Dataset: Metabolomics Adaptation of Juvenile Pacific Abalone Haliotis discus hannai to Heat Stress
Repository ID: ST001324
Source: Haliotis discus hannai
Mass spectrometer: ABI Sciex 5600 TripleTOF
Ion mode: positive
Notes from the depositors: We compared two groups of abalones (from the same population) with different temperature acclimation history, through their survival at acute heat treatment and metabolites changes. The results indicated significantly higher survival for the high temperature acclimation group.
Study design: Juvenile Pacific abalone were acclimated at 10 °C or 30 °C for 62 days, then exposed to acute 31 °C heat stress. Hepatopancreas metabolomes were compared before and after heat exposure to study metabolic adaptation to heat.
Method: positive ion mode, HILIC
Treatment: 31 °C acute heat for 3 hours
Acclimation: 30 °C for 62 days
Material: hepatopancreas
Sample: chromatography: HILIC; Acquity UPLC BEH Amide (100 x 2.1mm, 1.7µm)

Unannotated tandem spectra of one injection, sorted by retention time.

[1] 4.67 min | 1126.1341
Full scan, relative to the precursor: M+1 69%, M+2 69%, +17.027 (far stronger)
mass,height
126.024,4
251.033,10
501.072,4
626.074,20
688.580,7
689.085,6
689.569,4
751.095,57
751.589,19
752.086,36
813.587,21
814.092,26
814.581,10
876.094,100
876.597,25
877.088,39
938.592,13
939.105,8
939.600,4
1001.100,28
1002.132,6
1064.613,7

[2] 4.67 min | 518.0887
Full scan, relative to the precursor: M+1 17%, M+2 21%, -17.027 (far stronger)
mass,height
126.024,30
251.037,100

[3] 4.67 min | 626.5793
mass,height
126.024,20
251.037,100
252.036,8
376.050,7

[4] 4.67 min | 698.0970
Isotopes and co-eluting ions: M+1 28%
mass,height
126.023,75
251.037,100
252.040,11
253.032,8
376.050,13
501.057,12
503.063,7
626.067,24
627.073,5
628.077,14

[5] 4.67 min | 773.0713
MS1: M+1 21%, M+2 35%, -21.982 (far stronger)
mass,height
273.018,5
398.029,19
523.041,100

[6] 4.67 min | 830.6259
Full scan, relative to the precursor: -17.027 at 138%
mass,height
126.024,36
251.037,100
376.048,8
501.063,8
563.565,5
626.074,34
626.581,5
688.577,16
751.077,13

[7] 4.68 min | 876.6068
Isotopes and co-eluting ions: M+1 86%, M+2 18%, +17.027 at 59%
mass,height
126.024,17
251.035,64
252.043,8
376.045,19
501.060,100
502.055,23
563.565,4
626.071,100
626.574,8
627.070,52
688.584,7
689.071,6
751.077,16
752.086,10

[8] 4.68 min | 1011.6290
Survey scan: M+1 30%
mass,height
251.037,78
376.053,13
501.069,66
502.064,20
626.074,62
626.570,10
627.087,47
628.063,10
688.570,10
689.577,16
690.075,10
690.588,13
751.081,18
752.078,46
752.579,36
753.077,100
753.590,10
814.590,31
815.589,88
816.078,18
877.114,16
878.088,53

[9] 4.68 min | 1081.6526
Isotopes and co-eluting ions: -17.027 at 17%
mass,height
751.081,4
751.574,5
752.082,18
753.084,8
813.599,11
814.076,10
814.586,40
815.095,13
815.593,8
876.103,20
876.590,20
877.106,87
877.601,20
878.096,7
938.615,9
939.088,8
939.596,100
940.092,29
1002.101,33
1002.599,8

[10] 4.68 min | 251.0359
mass,height
44.052,6
108.014,18
126.024,100

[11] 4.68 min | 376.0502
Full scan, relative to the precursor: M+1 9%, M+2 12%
mass,height
108.014,6
126.024,100

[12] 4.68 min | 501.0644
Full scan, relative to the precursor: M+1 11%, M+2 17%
mass,height
126.024,100
251.037,76

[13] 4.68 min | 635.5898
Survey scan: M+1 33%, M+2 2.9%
mass,height
126.024,100
251.035,57
253.032,6
376.045,5
501.063,15
503.056,8
626.074,10
628.066,10

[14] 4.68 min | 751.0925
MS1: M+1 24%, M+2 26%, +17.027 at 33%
mass,height
126.021,7
251.035,42
376.048,100
501.060,90
626.064,4

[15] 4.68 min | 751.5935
mass,height
126.026,26
251.037,60
252.034,6
376.050,100
377.051,19
501.063,96
502.055,31
626.067,10

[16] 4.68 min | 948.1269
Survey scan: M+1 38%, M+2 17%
mass,height
126.024,23
251.033,73
252.038,10
253.032,7
376.053,22
377.051,6
501.057,11
502.055,11
626.067,13
627.056,17
688.584,51
689.071,21
689.569,78
690.079,12
751.073,27
751.581,10
752.078,100
752.579,11
813.587,7
814.578,22
815.095,7
877.076,7

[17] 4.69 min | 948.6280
mass,height
126.029,7
251.040,55
252.036,7
253.032,6
626.078,9
627.073,38
627.570,7
628.073,7
688.584,15
689.082,37
689.580,82
690.082,52
690.577,14
751.077,26
751.593,27
752.078,100
752.583,74
753.081,25
814.594,17
815.091,10
815.589,7
877.106,7

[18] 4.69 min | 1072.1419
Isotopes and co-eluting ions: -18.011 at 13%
mass,height
126.024,5
251.031,11
688.566,7
751.081,31
751.585,5
752.572,7
813.591,59
814.088,13
876.099,100
876.594,17
938.606,32
939.084,17
1001.114,5

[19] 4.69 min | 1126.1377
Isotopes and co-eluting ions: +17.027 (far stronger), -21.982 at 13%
mass,height
251.037,7
626.074,8
751.084,44
813.583,26
814.084,6
876.094,100
876.598,11
938.593,22
939.092,17
1001.096,26

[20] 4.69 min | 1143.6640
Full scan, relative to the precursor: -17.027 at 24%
mass,height
126.026,8
251.037,17
626.064,6
751.077,17
813.591,4
876.099,47
876.598,7
877.097,26
938.602,13
939.101,20
939.592,16
1001.109,51
1001.621,19
1002.106,100
1064.109,11
1064.614,9
1127.115,9

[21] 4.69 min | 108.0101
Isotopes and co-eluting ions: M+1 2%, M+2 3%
mass,height
44.054,100
67.045,21
93.059,50

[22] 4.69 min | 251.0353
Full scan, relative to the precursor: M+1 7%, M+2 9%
mass,height
44.052,6
108.013,16
126.024,100

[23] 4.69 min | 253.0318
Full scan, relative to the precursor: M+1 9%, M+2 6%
mass,height
44.051,7
108.012,15
110.010,7
126.024,100
128.020,40

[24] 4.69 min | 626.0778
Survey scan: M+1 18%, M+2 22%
mass,height
126.023,7
251.037,100
376.050,14

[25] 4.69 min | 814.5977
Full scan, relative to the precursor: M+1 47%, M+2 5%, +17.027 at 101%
mass,height
126.023,21
251.035,100
253.032,23
376.053,6
378.045,7
501.054,5
751.076,4

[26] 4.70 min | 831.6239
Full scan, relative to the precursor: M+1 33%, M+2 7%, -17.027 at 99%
mass,height
126.020,25
251.037,100
252.038,6
253.030,13
376.050,6
501.063,7
564.566,5
626.067,15
627.062,24
628.062,4
689.569,11
751.080,7
752.078,6
753.076,5

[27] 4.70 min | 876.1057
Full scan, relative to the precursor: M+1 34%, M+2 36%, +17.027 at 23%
mass,height
251.040,9
376.047,5
501.060,57
626.074,100
751.092,9

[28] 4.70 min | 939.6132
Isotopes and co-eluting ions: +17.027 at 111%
mass,height
251.037,17
376.045,5
501.057,62
626.067,100
689.573,9
751.069,16
752.086,5

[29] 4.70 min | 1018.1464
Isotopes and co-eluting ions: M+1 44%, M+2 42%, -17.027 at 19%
mass,height
626.071,9
751.084,62
813.587,8
876.094,100
1001.104,11

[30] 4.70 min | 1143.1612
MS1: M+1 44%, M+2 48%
mass,height
751.084,15
876.090,48
938.597,5
1001.109,100
1126.120,8
